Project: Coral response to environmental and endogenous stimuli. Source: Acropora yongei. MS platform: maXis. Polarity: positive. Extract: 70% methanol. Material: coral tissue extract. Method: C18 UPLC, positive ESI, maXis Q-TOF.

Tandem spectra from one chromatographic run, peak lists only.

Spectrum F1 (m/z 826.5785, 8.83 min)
'158.962': 12 | '184.073': 100 | '185.078': 18 | '226.952': 15 | '416.873': 12 | '422.058': 12 | '430.915': 14 | '470.010': 11 | '498.904': 12 | '513.140': 11 | '646.467': 11 | '763.470': 12 | '809.604': 15 | '824.579': 12

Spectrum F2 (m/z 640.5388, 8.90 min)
'149.017': 65 | '158.962': 74 | '178.163': 68 | '195.171': 57 | '200.955': 64 | '297.208': 100 | '298.214': 89 | '304.906': 63 | '312.107': 71 | '352.895': 58 | '436.864': 59 | '524.815': 59 | '637.364': 63 | '638.531': 95

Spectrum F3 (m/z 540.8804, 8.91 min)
'123.103': 13 | '158.967': 16 | '181.025': 11 | '200.952': 100 | '213.121': 17 | '216.944': 10 | '226.954': 20 | '271.139': 12 | '295.185': 15 | '297.216': 12 | '311.197': 12 | '332.890': 20 | '510.340': 15 | '510.853': 16

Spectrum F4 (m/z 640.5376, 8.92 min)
'115.079': 61 | '135.116': 43 | '144.102': 43 | '175.944': 41 | '178.163': 39 | '226.951': 67 | '238.178': 46 | '262.189': 38 | '267.268': 99 | '295.195': 45 | '297.205': 100 | '356.277': 67 | '403.273': 40 | '638.522': 45

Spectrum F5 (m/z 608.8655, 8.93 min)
'117.074': 17 | '119.089': 18 | '145.102': 18 | '163.112': 16 | '200.952': 87 | '239.178': 16 | '265.973': 16 | '266.964': 17 | '303.244': 17 | '331.214': 16 | '333.233': 23 | '336.926': 17 | '547.269': 28 | '607.292': 100

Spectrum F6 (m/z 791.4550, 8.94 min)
'226.951': 100 | '362.928': 58 | '380.943': 60 | '404.349': 64 | '404.921': 69 | '472.907': 55 | '516.268': 92 | '523.138': 54 | '728.469': 55 | '729.473': 65 | '729.529': 89 | '788.548': 57 | '788.564': 59 | '789.559': 60

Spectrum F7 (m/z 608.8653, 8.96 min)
'109.104': 23 | '135.002': 18 | '151.069': 18 | '173.128': 19 | '200.952': 100 | '226.949': 34 | '305.139': 20 | '329.247': 17 | '334.242': 18 | '336.917': 20 | '336.927': 18 | '336.937': 32 | '398.265': 18 | '607.299': 17

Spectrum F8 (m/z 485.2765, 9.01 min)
'123.083': 12 | '129.989': 12 | '167.088': 17 | '200.955': 13 | '276.148': 11 | '385.275': 50 | '386.267': 39 | '386.324': 14 | '387.281': 32 | '388.283': 13 | '413.154': 11 | '417.295': 100 | '417.352': 15 | '417.701': 14

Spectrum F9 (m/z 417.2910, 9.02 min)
'177.128': 6 | '180.070': 6 | '271.119': 7 | '321.282': 5 | '347.145': 6 | '357.259': 7 | '363.292': 17 | '364.289': 15 | '383.152': 5 | '385.268': 100 | '386.275': 54 | '387.272': 9 | '388.731': 5 | '417.297': 78

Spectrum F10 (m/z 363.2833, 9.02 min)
'105.069': 8 | '109.063': 15 | '119.085': 9 | '123.080': 100 | '135.078': 13 | '137.096': 14 | '146.111': 8 | '147.115': 11 | '158.963': 10 | '165.129': 8 | '179.143': 82 | '180.144': 12 | '307.228': 18 | '331.255': 9

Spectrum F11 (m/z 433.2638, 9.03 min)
'125.000': 25 | '146.993': 28 | '158.963': 100 | '173.091': 22 | '179.139': 24 | '180.974': 23 | '226.950': 38 | '228.963': 26 | '252.874': 26 | '253.954': 30 | '286.045': 28 | '299.199': 23 | '363.301': 42 | '394.303': 29

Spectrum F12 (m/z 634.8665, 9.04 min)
'158.962': 40 | '184.076': 7 | '200.952': 7 | '213.118': 9 | '226.950': 100 | '228.963': 7 | '294.929': 18 | '310.930': 7 | '311.259': 7 | '362.922': 14 | '418.288': 7 | '438.499': 7 | '504.842': 7 | '633.138': 15

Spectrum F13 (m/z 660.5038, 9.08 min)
'142.029': 15 | '246.228': 16 | '262.246': 60 | '280.262': 22 | '363.930': 18 | '441.326': 16 | '500.483': 57 | '501.481': 34 | '502.484': 22 | '518.493': 100 | '519.495': 17 | '520.488': 17 | '598.419': 15 | '599.474': 19

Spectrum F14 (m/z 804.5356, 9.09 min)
'184.069': 19 | '226.948': 18 | '327.227': 7 | '369.914': 8 | '445.272': 9 | '463.886': 8 | '621.479': 29 | '622.493': 11 | '622.523': 9 | '623.497': 8 | '745.274': 9 | '745.475': 100 | '746.482': 45 | '747.480': 29

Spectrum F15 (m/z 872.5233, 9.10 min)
'185.085': 15 | '200.952': 17 | '226.950': 16 | '463.897': 17 | '514.881': 28 | '519.715': 17 | '526.310': 15 | '533.911': 16 | '745.488': 15 | '746.480': 24 | '770.823': 19 | '804.553': 100 | '805.559': 44 | '828.830': 16

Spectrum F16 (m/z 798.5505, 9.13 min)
'184.072': 100 | '184.109': 12 | '193.120': 14 | '200.952': 12 | '224.097': 12 | '226.954': 31 | '349.195': 12 | '394.896': 11 | '591.424': 26 | '650.892': 11 | '728.554': 12 | '733.561': 12 | '764.557': 18 | '780.561': 17

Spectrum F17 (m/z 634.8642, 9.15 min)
'121.100': 22 | '158.962': 62 | '159.114': 16 | '164.143': 15 | '226.952': 100 | '239.184': 13 | '257.183': 14 | '257.221': 15 | '301.147': 16 | '331.227': 13 | '381.292': 13 | '405.326': 16 | '432.880': 15 | '514.787': 17

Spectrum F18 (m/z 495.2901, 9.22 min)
'90.975': 29 | '158.962': 100 | '202.900': 23 | '203.905': 19 | '212.241': 27 | '226.949': 72 | '227.225': 20 | '294.935': 26 | '297.133': 18 | '409.176': 24 | '413.272': 18 | '491.432': 14 | '493.243': 19 | '493.366': 17

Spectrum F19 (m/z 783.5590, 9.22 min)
'184.071': 46 | '185.078': 11 | '309.132': 8 | '393.295': 98 | '394.300': 15 | '413.266': 100 | '414.264': 20 | '415.267': 10 | '443.318': 12 | '444.317': 9 | '446.897': 9 | '472.909': 8 | '531.894': 9 | '764.548': 10

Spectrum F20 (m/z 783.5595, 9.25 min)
'148.971': 13 | '184.072': 82 | '226.949': 27 | '363.167': 14 | '375.825': 12 | '375.933': 21 | '378.917': 31 | '393.295': 100 | '394.301': 12 | '413.266': 67 | '414.260': 13 | '443.313': 13 | '483.187': 13 | '656.821': 12

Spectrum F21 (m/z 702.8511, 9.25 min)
'90.978': 14 | '158.961': 19 | '226.951': 100 | '227.959': 11 | '294.947': 23 | '301.216': 16 | '301.907': 12 | '362.925': 37 | '363.930': 11 | '393.300': 12 | '430.914': 24 | '438.517': 13 | '452.284': 12 | '565.128': 13

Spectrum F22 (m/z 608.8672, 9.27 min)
'95.087': 19 | '121.102': 11 | '200.951': 100 | '201.952': 10 | '226.954': 19 | '252.877': 10 | '265.957': 10 | '268.935': 10 | '320.873': 9 | '325.136': 11 | '328.334': 14 | '336.173': 13 | '336.932': 21 | '338.988': 13

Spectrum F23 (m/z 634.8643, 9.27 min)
'151.128': 11 | '158.962': 28 | '175.114': 13 | '211.153': 12 | '221.153': 13 | '226.953': 100 | '265.104': 15 | '316.223': 13 | '334.255': 14 | '337.174': 13 | '362.927': 23 | '363.918': 12 | '393.291': 11 | '527.434': 13

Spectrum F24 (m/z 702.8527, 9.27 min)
'150.134': 9 | '158.964': 9 | '184.074': 9 | '226.951': 100 | '301.137': 9 | '344.862': 9 | '349.263': 9 | '362.923': 17 | '365.104': 11 | '371.209': 10 | '393.300': 10 | '430.914': 22 | '433.153': 10 | '498.911': 9

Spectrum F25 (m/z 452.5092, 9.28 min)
'184.074': 12 | '185.118': 9 | '228.268': 12 | '229.270': 9 | '237.013': 13 | '301.133': 9 | '311.109': 10 | '321.008': 10 | '395.149': 10 | '413.257': 9 | '432.321': 12 | '434.313': 9 | '435.106': 11 | '452.516': 100

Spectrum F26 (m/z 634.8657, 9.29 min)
'105.066': 7 | '121.104': 10 | '131.082': 8 | '158.962': 20 | '161.131': 7 | '177.155': 8 | '224.149': 8 | '226.952': 100 | '263.173': 8 | '270.281': 8 | '294.940': 8 | '362.926': 12 | '451.180': 8 | '553.372': 7

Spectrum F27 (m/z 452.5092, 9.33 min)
'190.928': 100 | '200.952': 81 | '229.273': 27 | '252.877': 76 | '273.267': 42 | '309.132': 49 | '309.167': 70 | '320.125': 51 | '341.235': 63 | '385.173': 85

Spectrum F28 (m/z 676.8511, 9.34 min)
'129.986': 18 | '200.952': 100 | '226.951': 24 | '259.935': 16 | '265.960': 22 | '268.941': 25 | '276.271': 19 | '336.926': 27 | '336.987': 17 | '378.922': 17 | '394.283': 17 | '404.908': 17 | '405.915': 17 | '532.491': 15

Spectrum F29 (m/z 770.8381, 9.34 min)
'158.963': 17 | '184.071': 21 | '185.080': 19 | '226.952': 100 | '253.140': 17 | '265.950': 16 | '294.940': 22 | '359.090': 16 | '362.926': 45 | '413.257': 28 | '430.912': 48 | '431.921': 17 | '498.897': 31 | '708.508': 17

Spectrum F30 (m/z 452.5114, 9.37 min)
'124.047': 16 | '133.104': 17 | '150.932': 21 | '177.086': 14 | '184.176': 16 | '192.145': 13 | '195.058': 15 | '230.247': 15 | '234.214': 17 | '335.225': 14 | '387.206': 14 | '395.208': 20 | '413.272': 14 | '452.518': 100

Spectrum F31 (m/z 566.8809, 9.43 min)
'90.975': 14 | '158.962': 37 | '159.967': 7 | '177.089': 6 | '189.048': 9 | '199.097': 7 | '226.950': 100 | '227.949': 8 | '235.125': 6 | '237.037': 8 | '265.972': 6 | '294.927': 6 | '371.243': 7 | '521.772': 7

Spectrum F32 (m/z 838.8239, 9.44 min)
'226.951': 52 | '265.963': 17 | '294.941': 33 | '362.926': 76 | '363.941': 18 | '421.293': 21 | '430.915': 100 | '434.889': 22 | '444.869': 20 | '489.392': 23 | '489.889': 17 | '498.893': 29 | '501.877': 19 | '505.213': 18

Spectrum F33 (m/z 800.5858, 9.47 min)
'104.105': 40 | '158.962': 35 | '185.079': 43 | '226.950': 100 | '287.970': 34 | '327.227': 39 | '395.932': 35 | '441.308': 35 | '450.309': 34 | '514.862': 35 | '520.868': 32 | '564.607': 33 | '717.599': 34 | '761.827': 33

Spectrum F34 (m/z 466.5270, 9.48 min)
'97.104': 34 | '129.992': 28 | '158.958': 24 | '184.077': 24 | '196.955': 25 | '235.123': 30 | '242.285': 100 | '243.289': 34 | '246.946': 32 | '269.068': 31 | '270.309': 63 | '320.188': 26 | '355.088': 33 | '464.331': 30

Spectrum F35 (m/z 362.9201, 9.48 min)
'111.084': 15 | '123.081': 30 | '124.088': 15 | '131.091': 17 | '137.096': 16 | '158.965': 100 | '160.972': 15 | '179.141': 17 | '192.153': 14 | '226.949': 67 | '230.060': 27 | '319.225': 15 | '361.238': 15 | '361.274': 20

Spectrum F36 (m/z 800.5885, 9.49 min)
'66.091': 35 | '104.105': 35 | '184.072': 86 | '226.952': 59 | '227.955': 66 | '243.944': 40 | '336.922': 56 | '362.938': 100 | '385.126': 40 | '389.863': 36 | '394.900': 39 | '399.043': 38 | '417.959': 40 | '498.899': 38

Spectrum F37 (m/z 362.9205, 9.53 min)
'150.127': 28 | '158.963': 100 | '160.969': 21 | '179.143': 50 | '180.137': 30 | '193.153': 30 | '212.210': 21 | '226.951': 47 | '230.061': 25 | '240.061': 42 | '248.092': 22 | '321.229': 25 | '361.242': 49 | '361.284': 24

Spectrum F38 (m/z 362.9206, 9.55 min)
'90.975': 25 | '122.986': 20 | '123.118': 14 | '137.101': 15 | '158.963': 100 | '175.156': 21 | '190.133': 15 | '225.038': 16 | '226.950': 14 | '227.955': 21 | '230.075': 15 | '232.055': 19 | '233.165': 14 | '361.140': 16

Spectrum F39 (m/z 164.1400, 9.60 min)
'106.904': 8 | '107.075': 10 | '120.079': 31 | '121.090': 22 | '131.073': 10 | '134.097': 71 | '135.105': 100 | '136.109': 24 | '146.098': 23 | '148.111': 37 | '149.070': 8 | '149.121': 32 | '162.140': 12 | '164.141': 21

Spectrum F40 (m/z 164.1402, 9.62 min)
'96.083': 15 | '106.068': 15 | '108.074': 12 | '120.082': 38 | '121.085': 23 | '134.096': 79 | '135.104': 100 | '136.110': 11 | '146.092': 14 | '148.114': 11 | '149.118': 22 | '149.160': 10 | '162.128': 10 | '164.144': 18

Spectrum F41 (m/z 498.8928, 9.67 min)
'90.977': 25 | '158.964': 100 | '216.938': 10 | '226.953': 100 | '226.978': 24 | '230.918': 12 | '294.948': 17 | '295.941': 10 | '345.187': 11 | '359.165': 16 | '414.261': 9 | '429.293': 12 | '469.346': 9 | '496.817': 10

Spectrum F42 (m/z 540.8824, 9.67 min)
'132.985': 9 | '158.965': 18 | '200.862': 11 | '200.951': 100 | '226.959': 10 | '237.107': 11 | '238.965': 11 | '239.088': 13 | '252.873': 10 | '265.955': 16 | '283.278': 10 | '336.914': 13 | '378.910': 10 | '379.169': 10

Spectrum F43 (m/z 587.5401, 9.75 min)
'158.963': 45 | '200.955': 37 | '218.924': 17 | '226.949': 32 | '323.130': 20 | '362.939': 43 | '379.907': 23 | '385.896': 21 | '404.917': 18 | '431.382': 19 | '519.322': 15 | '519.834': 19 | '554.375': 17 | '587.545': 100

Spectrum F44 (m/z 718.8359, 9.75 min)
'158.965': 16 | '174.951': 17 | '200.948': 16 | '226.949': 100 | '227.952': 17 | '239.960': 18 | '243.093': 17 | '243.940': 41 | '294.947': 17 | '310.915': 24 | '378.917': 61 | '446.898': 19 | '447.889': 25 | '560.432': 19

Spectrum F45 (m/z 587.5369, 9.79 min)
'158.961': 35 | '175.949': 44 | '196.910': 39 | '200.954': 100 | '207.958': 45 | '226.956': 78 | '243.941': 40 | '249.150': 37 | '265.960': 33 | '312.257': 35 | '323.194': 30 | '336.930': 50 | '545.316': 39 | '551.365': 35

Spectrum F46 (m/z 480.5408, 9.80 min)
'165.044': 8 | '172.022': 6 | '174.950': 10 | '200.946': 7 | '214.261': 7 | '235.126': 7 | '294.173': 7 | '340.801': 7 | '345.231': 7 | '393.292': 7 | '423.109': 6 | '478.247': 6 | '478.295': 6 | '480.547': 100

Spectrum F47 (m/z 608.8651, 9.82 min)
'118.980': 11 | '200.951': 100 | '201.955': 9 | '226.953': 28 | '265.963': 10 | '299.305': 9 | '312.954': 9 | '336.927': 27 | '378.912': 10 | '401.245': 11 | '411.377': 11 | '421.342': 9 | '446.903': 16 | '574.343': 10

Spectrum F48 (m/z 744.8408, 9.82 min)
'200.954': 16 | '226.952': 44 | '336.924': 45 | '375.261': 16 | '404.917': 63 | '430.933': 18 | '472.901': 100 | '480.558': 18 | '498.908': 30 | '540.886': 24 | '541.891': 17 | '583.873': 23 | '608.888': 30 | '634.781': 20

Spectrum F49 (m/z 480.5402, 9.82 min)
'200.953': 71 | '246.102': 62 | '270.313': 81 | '309.688': 93 | '333.213': 59 | '340.118': 48 | '414.179': 66 | '419.286': 96 | '421.285': 100 | '444.018': 50 | '446.302': 60 | '461.305': 73 | '474.967': 63 | '478.069': 50

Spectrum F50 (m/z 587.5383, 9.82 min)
'184.887': 30 | '216.925': 33 | '226.949': 100 | '232.906': 36 | '268.941': 28 | '294.952': 28 | '313.021': 31 | '430.914': 27 | '472.895': 28 | '518.459': 29 | '555.349': 31 | '569.351': 30 | '581.630': 43 | '585.461': 39

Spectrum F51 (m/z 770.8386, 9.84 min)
'158.961': 10 | '226.950': 100 | '227.012': 6 | '262.153': 6 | '294.939': 9 | '352.894': 6 | '362.924': 60 | '413.261': 6 | '427.830': 6 | '430.916': 19 | '431.927': 13 | '498.904': 6 | '500.919': 6 | '525.023': 6

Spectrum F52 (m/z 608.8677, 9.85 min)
'111.080': 9 | '129.990': 10 | '135.000': 10 | '158.964': 18 | '200.949': 100 | '226.951': 16 | '267.969': 9 | '271.325': 9 | '309.216': 9 | '310.931': 10 | '336.924': 17 | '404.916': 9 | '448.280': 11 | '606.405': 10

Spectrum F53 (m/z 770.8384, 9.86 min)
'158.964': 26 | '200.947': 10 | '226.951': 100 | '227.955': 16 | '268.970': 9 | '294.941': 45 | '354.211': 10 | '362.924': 61 | '363.926': 9 | '364.910': 14 | '413.249': 9 | '430.912': 60 | '431.908': 9 | '498.905': 15

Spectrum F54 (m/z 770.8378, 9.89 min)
'158.964': 18 | '202.952': 6 | '226.951': 100 | '227.055': 6 | '227.958': 14 | '294.935': 11 | '362.929': 53 | '363.281': 6 | '430.915': 50 | '474.916': 7 | '498.895': 12 | '529.901': 6 | '692.863': 6 | '702.886': 6

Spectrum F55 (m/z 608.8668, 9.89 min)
'129.991': 13 | '135.005': 19 | '158.963': 27 | '174.940': 12 | '200.951': 100 | '216.927': 9 | '226.952': 41 | '242.924': 18 | '243.934': 10 | '267.959': 10 | '283.262': 11 | '336.932': 28 | '339.165': 10 | '450.183': 9

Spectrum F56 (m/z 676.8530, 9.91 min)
'124.048': 14 | '200.954': 30 | '223.126': 13 | '226.952': 50 | '242.929': 16 | '265.961': 17 | '294.938': 13 | '336.927': 100 | '363.942': 13 | '404.915': 38 | '430.910': 24 | '472.897': 28 | '540.884': 18 | '640.441': 15

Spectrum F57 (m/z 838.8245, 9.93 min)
'158.962': 16 | '159.968': 12 | '226.950': 100 | '294.941': 26 | '362.922': 69 | '364.931': 14 | '430.913': 93 | '431.919': 11 | '432.838': 11 | '498.900': 46 | '499.921': 12 | '566.891': 23 | '634.876': 12 | '702.858': 12

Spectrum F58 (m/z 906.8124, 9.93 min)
'183.068': 12 | '226.951': 67 | '362.927': 67 | '363.931': 20 | '364.841': 16 | '379.905': 12 | '430.914': 100 | '431.918': 18 | '441.291': 20 | '498.904': 51 | '499.900': 20 | '566.881': 36 | '634.874': 17 | '702.846': 13

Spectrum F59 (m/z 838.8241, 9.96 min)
'158.967': 17 | '200.948': 12 | '226.951': 30 | '268.961': 8 | '294.939': 12 | '362.926': 100 | '430.915': 64 | '431.909': 19 | '498.900': 25 | '566.889': 11 | '633.980': 8 | '634.880': 8 | '666.846': 8 | '701.802': 8

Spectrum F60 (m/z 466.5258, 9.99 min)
'127.150': 16 | '133.024': 14 | '158.961': 17 | '226.953': 21 | '230.058': 13 | '262.929': 18 | '290.025': 13 | '295.159': 19 | '329.270': 25 | '384.760': 16 | '446.291': 13 | '450.260': 15 | '464.321': 15 | '466.533': 100
